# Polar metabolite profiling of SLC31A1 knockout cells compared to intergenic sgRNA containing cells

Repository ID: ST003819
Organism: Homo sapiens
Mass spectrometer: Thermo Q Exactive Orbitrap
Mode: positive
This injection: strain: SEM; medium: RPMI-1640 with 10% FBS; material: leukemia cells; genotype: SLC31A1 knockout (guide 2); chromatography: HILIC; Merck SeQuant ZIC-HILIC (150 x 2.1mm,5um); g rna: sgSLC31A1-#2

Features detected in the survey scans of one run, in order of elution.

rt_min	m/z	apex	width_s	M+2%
19.82	193.134	1.8e5	100	-
19.82	212.106	1.7e5	90	-
19.82	250.988	9.8e4	75	-
19.84	194.118	2.9e5	98	-
19.84	164.067	2.8e5	83	-
19.84	119.040	2.0e5	78	-
19.84	214.099	1.7e5	89	-
19.84	212.087	1.6e5	76	-
19.84	236.072	9.9e4	39	-
19.86	378.900	1.2e5	33	-
19.86	180.087	1.1e5	65	-
19.88	375.937	2.0e5	39	-
19.88	277.180	9.6e4	103	-
19.90	172.133	1.0e6	13	-
19.90	102.055	2.7e5	56	-
19.90	297.960	2.3e5	49	-
19.90	172.116	2.3e5	106	-
19.90	233.967	1.1e5	42	-
19.92	374.903	3.8e5	46	-
19.92	313.175	1.5e5	83	-
19.92	383.217	1.3e5	94	-
19.94	273.960	1.3e5	48	-
19.94	280.983	1.0e5	37	-
19.94	335.157	9.9e4	42	-
19.96	197.017	2.6e5	55	-
19.96	241.154	2.6e5	89	-
19.96	198.001	1.9e5	55	-
19.96	405.199	1.6e5	48	-
19.98	351.937	2.6e5	39	-
19.98	452.880	1.6e5	37	-
19.98	256.983	1.3e5	38	-
19.98	311.944	1.3e5	32	-
19.98	213.094	1.2e5	95	-
19.98	257.968	9.5e4	39	-
